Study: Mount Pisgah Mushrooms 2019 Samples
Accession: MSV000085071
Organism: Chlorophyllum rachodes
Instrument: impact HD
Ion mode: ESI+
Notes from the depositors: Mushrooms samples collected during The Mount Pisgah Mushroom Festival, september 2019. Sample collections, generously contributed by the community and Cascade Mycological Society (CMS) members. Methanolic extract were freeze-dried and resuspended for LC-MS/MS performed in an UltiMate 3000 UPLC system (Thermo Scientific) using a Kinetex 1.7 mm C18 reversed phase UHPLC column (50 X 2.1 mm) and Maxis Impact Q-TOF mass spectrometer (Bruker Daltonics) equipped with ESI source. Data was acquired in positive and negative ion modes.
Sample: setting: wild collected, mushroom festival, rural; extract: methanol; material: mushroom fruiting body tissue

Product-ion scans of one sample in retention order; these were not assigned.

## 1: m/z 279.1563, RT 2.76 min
strong [>33%]:
120.0536
medium [8-33%]:
86.0650, 103.0252
weak [<8%]:
91.0232, 93.0393, 105.0412, 121.0574, 131.0235, 166.0648, 201.0468, 237.0478, 251.0665, 251.1024

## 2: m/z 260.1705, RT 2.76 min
strong [>33%]:
105.0410, 199.1035
medium [8-33%]:
84.9970, 103.0250, 106.0443, 213.1199, 241.1171
weak [<8%]:
79.0218, 84.0479, 120.0540, 130.0382, 155.0578, 200.1060, 258.1516

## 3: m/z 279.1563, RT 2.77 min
strong [>33%]:
86.0649, 120.0534
weak [<8%]:
87.0678, 103.0247, 105.0400, 121.0566, 130.0401, 131.0234, 161.0365, 166.0639, 201.0466, 237.0493, 251.0662, 251.1017

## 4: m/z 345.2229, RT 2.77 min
strong [>33%]:
95.0302, 301.2313
medium [8-33%]:
113.0431, 154.1100, 219.1667, 263.1884, 272.1945, 301.7329
weak [<8%]:
272.6972, 278.2454, 291.1938, 302.2336, 343.1574, 343.2639

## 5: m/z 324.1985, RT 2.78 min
strong [>33%]:
110.0429, 279.1988
medium [8-33%]:
95.0300, 154.1109, 233.1850, 261.1868, 270.1926, 279.6998, 291.1939, 292.2629, 302.2023
weak [<8%]:
113.0428, 156.0535, 280.2016

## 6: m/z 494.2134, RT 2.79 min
strong [>33%]:
86.0645, 129.0760, 161.9992, 226.1378, 414.2643
medium [8-33%]:
102.0253, 110.0429, 120.0536, 169.0754, 183.1293, 197.1081, 215.1210, 243.0817, 325.2119

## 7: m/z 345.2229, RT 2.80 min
strong [>33%]:
95.0301, 301.2307
medium [8-33%]:
113.0429, 154.1104, 263.1878, 272.1940, 291.1942, 301.7323, 343.1555
weak [<8%]:
105.0408, 233.1847, 241.1171, 292.2618, 302.2338

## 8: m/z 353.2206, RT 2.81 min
strong [>33%]:
95.0302, 249.1797, 279.6903, 308.2579, 309.2278
medium [8-33%]:
86.0647, 110.0423, 113.0426, 120.0551, 129.0765, 154.1095, 250.1834, 280.1918, 309.7303

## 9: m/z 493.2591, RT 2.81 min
strong [>33%]:
86.0652, 102.0253, 110.0426, 120.0536, 129.0763, 136.0507, 161.9996, 179.0268, 215.1203, 226.1377, 308.0786, 388.2159, 414.2643, 447.2907

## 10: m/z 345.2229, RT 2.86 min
strong [>33%]:
95.0300, 301.2314
medium [8-33%]:
113.0427, 154.1103, 219.1668, 272.1942, 278.2456, 301.7328, 343.2642
weak [<8%]:
86.0652, 105.0406, 185.1440, 263.1882, 302.2338

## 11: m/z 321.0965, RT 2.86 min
strong [>33%]:
95.0299, 110.0431, 130.0386, 154.1099, 159.0681, 279.1981
medium [8-33%]:
146.0352, 183.0715, 188.0500, 195.0717, 216.0840, 222.0859, 275.1621, 277.1321

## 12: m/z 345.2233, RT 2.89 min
strong [>33%]:
95.0301, 301.2316
medium [8-33%]:
113.0431, 154.1107, 233.1484, 242.1541, 272.1947, 301.7328
weak [<8%]:
263.1892, 272.6956, 279.6908, 291.1948, 302.2347, 343.2644

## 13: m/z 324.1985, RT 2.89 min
strong [>33%]:
110.0429, 279.1988
medium [8-33%]:
95.0301, 113.0429, 154.1107, 261.1870, 270.1930, 279.6996, 302.2029
weak [<8%]:
156.0537, 219.1676, 280.2025, 291.1931, 302.7043

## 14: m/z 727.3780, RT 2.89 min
strong [>33%]:
110.0434, 129.0760, 187.0873, 268.1505, 316.1378, 386.1592, 399.2560, 471.2505, 499.2508, 669.8456, 670.3434, 724.4057, 725.3786, 727.3821

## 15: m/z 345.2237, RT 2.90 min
strong [>33%]:
95.0302, 272.1942, 301.2314
medium [8-33%]:
113.0429, 154.1105, 242.1550, 285.0849, 291.1941, 301.7327, 313.0817
weak [<8%]:
233.1485, 263.1888, 279.6904, 288.0856

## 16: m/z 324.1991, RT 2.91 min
strong [>33%]:
110.0428, 279.1985
medium [8-33%]:
95.0304, 154.1107, 261.1871, 270.1920, 279.7001, 302.2039, 322.1918
weak [<8%]:
113.0423, 233.1843, 239.1593, 250.1609, 280.2011

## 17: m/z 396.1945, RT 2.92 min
strong [>33%]:
70.0318, 86.0654, 95.0557, 110.0430, 116.0435, 120.0543, 141.0663, 162.0322, 167.0604, 192.9875, 208.0411, 284.1503, 295.1890, 378.1045

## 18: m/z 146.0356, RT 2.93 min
strong [>33%]:
91.0234, 117.0297, 118.0374
weak [<8%]:
65.0048, 86.0279, 89.0069, 90.0152, 92.0268, 116.0208, 119.0412, 123.9878, 146.0357

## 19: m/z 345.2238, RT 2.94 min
strong [>33%]:
301.2303, 345.2269
medium [8-33%]:
95.0301, 113.0427, 141.0040, 154.1097, 228.1780, 256.1296, 272.1943, 274.1415, 283.0936, 301.7329, 313.0798, 318.1478

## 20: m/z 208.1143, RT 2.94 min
strong [>33%]:
137.0820
medium [8-33%]:
105.0402, 133.0617, 138.0854, 168.0603
weak [<8%]:
95.0294, 126.0541, 132.0544, 161.0960, 167.0513, 170.0755, 180.0589, 182.0748, 195.0845

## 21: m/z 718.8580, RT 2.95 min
strong [>33%]:
716.3826, 717.3578
medium [8-33%]:
86.0644, 129.0765, 171.0911, 229.1013, 316.1020, 415.1749, 429.1930, 500.2668, 528.2643
weak [<8%]:
201.1060, 358.1531, 585.2861

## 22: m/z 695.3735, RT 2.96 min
strong [>33%]:
169.0752, 358.1627
medium [8-33%]:
86.0650, 141.0773, 190.0621, 261.1045, 283.1267, 341.1360, 359.1651
weak [<8%]:
70.0316, 173.0338, 227.0849, 435.2549, 471.2751

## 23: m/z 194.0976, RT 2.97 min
strong [>33%]:
148.0878, 166.0999
medium [8-33%]:
79.0220, 92.0193, 106.0357, 107.0449, 118.0382, 119.0448, 120.0532, 132.0547, 133.0625, 167.1035
weak [<8%]:
93.0264, 149.0894

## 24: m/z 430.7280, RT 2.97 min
strong [>33%]:
127.0605, 155.0581
medium [8-33%]:
70.0310, 86.0653, 110.0433, 120.0536, 126.0285, 129.0757, 173.1065, 183.1289, 188.0519, 231.1543, 268.1511, 428.2507

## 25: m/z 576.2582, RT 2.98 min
strong [>33%]:
86.0650, 110.0432, 116.0440, 120.0533, 129.0764, 130.0226, 136.0504, 201.1037, 215.1223, 240.1168
medium [8-33%]:
70.0324, 169.1116, 183.1276, 216.0511

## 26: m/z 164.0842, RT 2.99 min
strong [>33%]:
105.0410
medium [8-33%]:
77.0058, 79.0218, 103.0250
weak [<8%]:
95.0186, 104.0293, 105.0163, 106.0445

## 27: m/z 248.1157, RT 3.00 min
strong [>33%]:
70.0311, 105.0409, 214.1147, 246.1432
medium [8-33%]:
103.0254, 122.0702, 145.0528, 155.0606, 159.0591, 164.0842, 172.0897, 181.0758, 190.1039, 215.1196

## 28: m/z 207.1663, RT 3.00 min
strong [>33%]:
137.0822, 207.1669
weak [<8%]:
95.0299, 96.0379, 105.0410, 109.0464, 118.0376, 138.0853, 149.0842, 150.0916, 163.1017

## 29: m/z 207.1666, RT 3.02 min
strong [>33%]:
137.0822, 207.1669
weak [<8%]:
91.0234, 95.0298, 96.0377, 105.0406, 109.0466, 118.0384, 121.0754, 138.0851, 149.0842, 150.0907, 163.0990

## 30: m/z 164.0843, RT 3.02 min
strong [>33%]:
103.0255, 105.0404
medium [8-33%]:
79.0225, 95.0178, 105.0159, 106.0440, 120.0553
weak [<8%]:
77.0062, 91.0239, 104.0283, 117.0316, 119.0529, 132.0429, 162.0905

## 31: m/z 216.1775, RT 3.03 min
strong [>33%]:
105.0410, 156.1507
medium [8-33%]:
79.0213, 103.0261, 106.0442, 115.0257
weak [<8%]:
84.0494, 91.0244, 111.0637, 130.0936, 142.0406, 157.1572, 168.0605, 170.0397

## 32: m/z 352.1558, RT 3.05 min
strong [>33%]:
132.0546, 144.0566, 159.0690
medium [8-33%]:
95.0299, 105.0409, 120.0533, 130.0395, 146.0361, 160.0693, 170.0380, 350.1035
weak [<8%]:
142.0394, 170.1681, 335.1346

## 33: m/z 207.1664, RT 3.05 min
strong [>33%]:
137.0818, 207.1667
weak [<8%]:
91.0223, 95.0305, 96.0376, 105.0405, 118.0382, 138.0850, 143.0470, 144.0560, 146.0358, 149.0843, 150.0897, 163.1013

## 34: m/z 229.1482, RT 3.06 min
strong [>33%]:
171.0339, 183.1646
medium [8-33%]:
86.0650, 98.0654, 100.0820, 105.0405, 115.0968, 126.0996, 130.0385, 132.0183, 169.1111, 185.0495, 213.0473, 227.1430

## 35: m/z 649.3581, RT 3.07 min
strong [>33%]:
86.0649, 229.1017, 229.1377, 300.1432, 553.3203
medium [8-33%]:
157.1105, 185.1082, 187.0513, 201.1039, 301.1475, 367.2263, 385.2375, 553.8206, 617.8452

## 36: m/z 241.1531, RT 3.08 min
strong [>33%]:
105.0409, 172.0652, 198.0470, 241.1536
medium [8-33%]:
137.0821, 145.0517, 150.0911, 170.0491, 216.0583
weak [<8%]:
103.0253, 130.0389, 149.0835, 199.0505, 200.0629

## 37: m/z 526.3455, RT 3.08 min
strong [>33%]:
423.2791, 482.3544
medium [8-33%]:
95.0303, 293.1725, 352.2499, 424.2814, 483.3568
weak [<8%]:
113.0428, 120.0536, 158.0945, 294.1768, 387.2559, 446.3300, 484.3609

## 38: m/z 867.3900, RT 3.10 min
strong [>33%]:
287.1294, 305.1411, 434.1895
medium [8-33%]:
159.0609, 179.0274, 202.1071, 288.1275, 359.1547, 435.1925
weak [<8%]:
127.0853, 161.9994, 306.1438, 360.1571, 436.1908

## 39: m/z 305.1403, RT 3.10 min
strong [>33%]:
159.0607
medium [8-33%]:
105.0415, 109.0729, 120.0536, 127.0850, 160.0639, 162.0005
weak [<8%]:
75.9882, 88.9741, 115.9890, 143.9873, 146.0717, 192.0812, 193.1143

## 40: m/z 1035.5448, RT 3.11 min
strong [>33%]:
287.1302, 434.1895
medium [8-33%]:
159.0613, 179.0275, 202.1069, 305.1405, 359.1552, 435.1931, 654.3486, 672.3601, 1035.5437
weak [<8%]:
288.1291, 456.1726, 559.2714

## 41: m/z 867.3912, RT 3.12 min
strong [>33%]:
287.1295, 305.1414, 434.1886
medium [8-33%]:
127.0850, 159.0612, 179.0278, 202.1063, 288.1287, 359.1546, 435.1934
weak [<8%]:
161.9997, 306.1458, 360.1552, 436.1907

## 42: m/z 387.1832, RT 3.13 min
strong [>33%]:
130.0390, 158.0371, 175.0650, 341.1751, 387.1839
medium [8-33%]:
132.0182, 160.0523, 184.1123, 208.1156, 242.1232, 323.1647, 324.1854, 325.1817, 342.1783

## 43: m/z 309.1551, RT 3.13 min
strong [>33%]:
120.0538
medium [8-33%]:
86.0648, 105.0406, 121.0570, 149.0815, 166.0634, 261.1440, 307.1516, 307.1893, 309.1506
weak [<8%]:
103.0258, 130.0396, 156.0546, 293.1726

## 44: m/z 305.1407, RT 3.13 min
strong [>33%]:
105.0407, 120.0538
medium [8-33%]:
86.0654, 103.0250, 130.0397, 146.0721, 166.0652, 192.0818, 261.1447, 303.1145, 303.1916
weak [<8%]:
134.0700, 159.0600, 174.0432

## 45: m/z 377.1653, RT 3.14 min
strong [>33%]:
159.0609
medium [8-33%]:
84.0128, 122.0000, 127.0854, 160.0640
weak [<8%]:
104.9716, 109.0725, 130.0238, 142.0073, 161.0576, 188.0173, 202.1069, 234.0261, 248.1159

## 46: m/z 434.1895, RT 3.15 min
strong [>33%]:
159.0609
medium [8-33%]:
127.0854, 161.9992, 179.0270, 202.1063, 287.1294
weak [<8%]:
75.9886, 129.0390, 130.0244, 160.0636, 187.1240, 233.0439, 250.1640, 359.1533

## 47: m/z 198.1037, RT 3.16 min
strong [>33%]:
95.0308
medium [8-33%]:
97.0078, 115.0271, 121.0137, 142.0397
weak [<8%]:
68.0143, 96.0334, 105.0404, 111.0263, 122.0422, 139.0270, 154.1106, 160.0035, 180.1207

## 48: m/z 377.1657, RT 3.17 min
strong [>33%]:
159.0608
medium [8-33%]:
84.0119, 105.0410, 120.0543, 121.9997, 127.0855, 130.0384, 160.0634, 182.0237, 187.1232, 188.0165, 188.1267, 244.1274
weak [<8%]:
109.0726

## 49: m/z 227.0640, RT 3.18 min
strong [>33%]:
167.0383, 185.0504
medium [8-33%]:
140.0246, 168.0413
weak [<8%]:
105.0412, 141.0277, 186.0536, 195.0347, 213.0473, 227.0640

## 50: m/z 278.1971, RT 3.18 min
strong [>33%]:
162.1049, 190.1024, 278.1982
medium [8-33%]:
105.0410, 120.0538, 137.0204, 191.1056, 208.1141, 236.1010, 250.1163
weak [<8%]:
84.0493, 106.0356, 130.0381, 130.0596

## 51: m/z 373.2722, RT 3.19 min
strong [>33%]:
187.1237
medium [8-33%]:
100.0825, 105.0406, 120.0534, 144.0559, 169.1110, 182.0248, 188.1264, 222.0854, 223.0890, 255.0617, 327.1594, 371.1474, 371.1931

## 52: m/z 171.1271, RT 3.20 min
strong [>33%]:
72.0109
medium [8-33%]:
83.0536, 86.0288, 89.0395, 171.1272
weak [<8%]:
67.0196, 73.0129, 81.0382, 84.0104, 84.9282, 111.0620, 144.0604, 154.0448, 156.0648

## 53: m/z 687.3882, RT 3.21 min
strong [>33%]:
86.0647, 187.0869, 199.1614, 227.1595, 229.1374, 300.1432, 342.1922, 413.2321, 553.3159
medium [8-33%]:
183.1271, 211.1259, 229.1016, 486.2149, 553.8194

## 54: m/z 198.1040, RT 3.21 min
strong [>33%]:
95.0300
medium [8-33%]:
91.0224, 93.0129, 111.0258, 121.0126, 154.1078, 184.0906
weak [<8%]:
68.0145, 96.0344, 97.0100, 103.0241, 105.0428, 112.0488, 185.0950

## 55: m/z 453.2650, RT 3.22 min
strong [>33%]:
86.0649, 116.0429, 197.1086
medium [8-33%]:
70.0313, 225.1059
weak [<8%]:
87.0686, 117.0461, 120.0536, 130.0394, 183.1287, 198.1106, 216.1422, 229.1378, 310.1996

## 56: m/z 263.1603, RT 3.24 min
strong [>33%]:
120.0536, 139.0241, 198.1039, 217.1526, 263.1618
medium [8-33%]:
93.0405, 95.0293, 103.0250, 105.0407, 121.0131, 154.1116, 166.0647, 199.1068, 261.1255

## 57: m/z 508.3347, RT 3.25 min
strong [>33%]:
405.2678, 464.3431
medium [8-33%]:
95.0302, 113.0431, 154.1098, 157.0623, 249.1803, 251.1235, 406.2707, 407.2824, 465.3466, 466.3533
weak [<8%]:
111.0524, 198.1041

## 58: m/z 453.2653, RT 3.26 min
strong [>33%]:
86.0649, 115.9879, 116.0433, 143.9866, 161.9993, 197.1085, 201.1104
medium [8-33%]:
70.0317, 120.0528, 171.9714, 198.1288, 211.1253, 216.1410, 297.1005

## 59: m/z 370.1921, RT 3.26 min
strong [>33%]:
284.1514, 370.1923
medium [8-33%]:
266.1395, 285.1547
weak [<8%]:
87.0123, 132.0556, 142.0073, 159.0610, 168.0594, 178.0655, 238.1429, 267.1421, 286.1542, 328.2129

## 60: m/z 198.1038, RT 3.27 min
strong [>33%]:
95.0304, 121.0115
medium [8-33%]:
93.0146, 96.0318, 97.0089, 111.0273, 139.0256, 154.0452, 184.0919, 185.0970
weak [<8%]:
83.0255, 91.0212, 105.0426, 154.1097

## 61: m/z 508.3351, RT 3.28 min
strong [>33%]:
113.0430, 405.2681, 464.3437
medium [8-33%]:
95.0302, 251.1236, 406.2711, 407.2824, 465.3459, 466.3578
weak [<8%]:
111.0522, 157.0628, 307.1912, 402.2683, 467.3620

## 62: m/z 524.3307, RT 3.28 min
strong [>33%]:
421.2637, 423.2784, 480.3389
medium [8-33%]:
95.0301, 113.0430, 422.2669, 481.3431, 482.3540
weak [<8%]:
403.2526, 405.2674, 424.2825, 437.2598, 464.3451, 483.3570

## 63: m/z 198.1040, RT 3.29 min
strong [>33%]:
91.0236, 95.0301, 95.0556, 109.0720
medium [8-33%]:
67.0196, 93.0395, 111.0278, 119.0578, 121.0133, 137.0705
weak [<8%]:
79.0220, 81.0376, 96.0324, 97.0092

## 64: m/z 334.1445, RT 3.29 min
strong [>33%]:
130.0391
medium [8-33%]:
86.0648, 105.0413, 132.0758, 144.0572, 146.0356, 188.0505
weak [<8%]:
131.0418, 170.0391, 205.0792, 241.0806, 243.0844, 276.1808, 332.1892

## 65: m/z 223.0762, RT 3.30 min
strong [>33%]:
151.0993, 221.1833
medium [8-33%]:
91.0236, 147.0306, 152.1007
weak [<8%]:
80.0181, 95.0548, 105.0398, 109.0733, 110.0441, 119.0329, 151.0615, 156.0544, 221.1491

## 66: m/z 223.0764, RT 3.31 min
strong [>33%]:
151.0997, 221.1832
medium [8-33%]:
110.0425, 147.0296, 152.1004
weak [<8%]:
91.0227, 105.0385, 109.0464, 136.0731, 149.0827, 156.0543, 176.0974, 177.1194, 221.1490

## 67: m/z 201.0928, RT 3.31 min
strong [>33%]:
95.0554
medium [8-33%]:
67.0196, 91.0230, 93.0392, 109.0725, 119.0594, 137.0698
weak [<8%]:
77.0054, 79.0214, 81.0371, 95.0189, 96.0592, 107.0559, 158.0724

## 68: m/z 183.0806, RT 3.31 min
strong [>33%]:
67.0202, 91.0235, 93.0387, 95.0549, 115.0947, 119.0578
medium [8-33%]:
77.0048, 79.0218, 81.0369, 105.0167, 109.0714, 129.0432, 137.0711, 167.0140

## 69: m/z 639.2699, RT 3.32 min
strong [>33%]:
86.0649, 120.0536, 215.1208, 239.0436, 257.0547, 275.0666, 439.1595
medium [8-33%]:
110.0428, 143.0932, 159.0694, 171.0900, 183.1292, 277.1049, 440.1613

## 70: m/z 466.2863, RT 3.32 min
strong [>33%]:
363.2553, 420.2793, 422.3306, 466.2865
medium [8-33%]:
95.0301, 110.0431, 113.0431, 139.0863, 156.0532, 157.0623, 251.1238, 364.2589, 421.2822, 423.3344

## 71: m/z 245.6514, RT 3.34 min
strong [>33%]:
95.0301, 139.0253, 198.1041
medium [8-33%]:
93.0389, 95.0556, 105.0403, 121.0115, 133.0509, 135.0653, 147.0688, 151.0877, 154.1097, 161.0852, 220.1619

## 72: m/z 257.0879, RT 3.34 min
strong [>33%]:
198.0468, 216.0590, 257.0881
medium [8-33%]:
170.0494, 172.0652, 199.0499, 239.0766
weak [<8%]:
95.0301, 130.0395, 139.0254, 198.1033, 200.0611, 217.0615, 240.0797

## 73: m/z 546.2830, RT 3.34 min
strong [>33%]:
121.0744, 154.1105, 203.1603, 294.0983, 459.2399, 461.2587, 499.3374, 510.2593
medium [8-33%]:
86.0656, 120.0541, 133.0749, 185.0757, 235.1341, 293.1346

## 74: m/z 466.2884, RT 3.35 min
strong [>33%]:
113.0435, 363.2550, 420.2795, 422.3306, 466.2873
medium [8-33%]:
95.0296, 110.0426, 156.0533, 188.0513, 251.1229, 264.0618, 364.2585, 405.2662, 423.3342

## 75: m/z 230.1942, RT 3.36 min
strong [>33%]:
170.1683
medium [8-33%]:
114.0999, 171.1723
weak [<8%]:
83.0548, 100.0822, 105.0416, 230.1944

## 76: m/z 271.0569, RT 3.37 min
strong [>33%]:
121.0023, 149.0106, 181.0546, 271.0558
medium [8-33%]:
65.0044, 84.0117, 93.0026, 102.9888, 105.0405, 127.0066, 130.0235, 139.0165, 150.0130, 253.0451

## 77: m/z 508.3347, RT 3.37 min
strong [>33%]:
405.2674, 464.3434, 466.3593
medium [8-33%]:
95.0299, 113.0428, 406.2714, 407.2822, 408.2855, 465.3466
weak [<8%]:
120.0540, 154.1120, 156.0548, 387.2575, 467.3642

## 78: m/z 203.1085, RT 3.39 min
strong [>33%]:
69.0350, 79.0219, 81.0369, 91.0231, 93.0383, 95.0556, 97.0347, 97.0709, 118.0377, 121.0745, 132.0557, 133.0630, 139.0862, 158.0940

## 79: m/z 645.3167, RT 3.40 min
strong [>33%]:
86.0646, 120.0536, 259.0705, 277.0822, 443.1906
medium [8-33%]:
129.0747, 159.0674, 171.0935, 198.1059, 215.1212, 241.0598, 284.1844, 444.1959, 643.3424

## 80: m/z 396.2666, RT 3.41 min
strong [>33%]:
290.1986, 396.2670
medium [8-33%]:
138.1029, 224.1472, 272.1865, 291.2022, 310.2252, 394.2510
weak [<8%]:
87.0124, 136.0506, 206.1348, 273.1903, 292.2131, 308.2094

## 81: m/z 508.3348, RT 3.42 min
strong [>33%]:
113.0430, 405.2677, 407.2834, 464.3432, 466.3580
medium [8-33%]:
95.0299, 406.2715, 408.2868, 465.3467
weak [<8%]:
114.0461, 387.2570, 421.2641, 449.2578, 467.3628

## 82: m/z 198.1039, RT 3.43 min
strong [>33%]:
95.0305, 121.0126
medium [8-33%]:
93.0147, 97.0081, 154.1126
weak [<8%]:
84.0512, 111.0268, 124.9946, 126.0653, 136.0532, 139.0269, 166.9937, 167.0539, 169.0595

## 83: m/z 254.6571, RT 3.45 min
strong [>33%]:
105.0408, 121.0115, 139.0249, 198.1040, 253.1542
medium [8-33%]:
89.0113, 95.0307, 97.0099, 106.0438, 131.0225, 152.0376, 154.1100, 169.1121, 247.1656

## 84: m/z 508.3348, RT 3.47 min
strong [>33%]:
405.2676, 464.3433
medium [8-33%]:
95.0302, 113.0430, 406.2707, 407.2820, 465.3463, 466.3565
weak [<8%]:
139.0866, 307.1894, 387.2562, 408.2859, 421.2625, 467.3615

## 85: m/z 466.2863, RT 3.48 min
strong [>33%]:
420.2790, 466.2864
medium [8-33%]:
110.0430, 156.0535, 421.2817
weak [<8%]:
95.0298, 111.0470, 112.0584, 157.0560, 278.1028, 405.2676, 422.2911, 448.2734, 464.3427

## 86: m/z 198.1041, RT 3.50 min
strong [>33%]:
95.0299, 114.0993, 121.0126
medium [8-33%]:
68.0154, 91.0237, 93.0127, 97.0093, 139.0266, 154.1132
weak [<8%]:
82.0339, 96.0339, 111.0289, 157.1111, 169.0636

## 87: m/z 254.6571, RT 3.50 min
strong [>33%]:
121.0123, 139.0251, 198.1040
medium [8-33%]:
89.0108, 95.0299, 95.0553, 97.0097, 105.0402, 154.1104, 199.1057
weak [<8%]:
81.0369, 119.0582, 137.0707, 217.1519

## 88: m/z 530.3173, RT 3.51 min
strong [>33%]:
443.2457
medium [8-33%]:
154.1100, 333.1923, 427.2495, 444.2487, 530.3162
weak [<8%]:
86.0651, 120.0543, 130.0244, 155.1128, 198.1048, 334.1974, 428.2551, 445.2565

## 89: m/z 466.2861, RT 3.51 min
strong [>33%]:
110.0433, 466.2863
medium [8-33%]:
86.0654, 105.0415, 120.0540, 156.0526, 159.0540, 405.2659, 420.2791, 421.2744, 451.3195, 464.2080, 464.2683, 464.3416

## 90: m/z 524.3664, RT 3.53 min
strong [>33%]:
421.2996, 480.3748
medium [8-33%]:
113.0428, 123.0649, 265.1394, 422.3021, 481.3778
weak [<8%]:
95.0299, 281.1728, 291.1914, 323.2204, 389.2729, 423.3012, 482.3804

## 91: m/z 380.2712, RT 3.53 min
strong [>33%]:
274.2025, 292.2143, 378.2552
medium [8-33%]:
293.2177, 380.2676
weak [<8%]:
87.0123, 120.0529, 163.1128, 182.1339, 246.2063, 275.2056, 294.2215, 360.2424, 362.2607
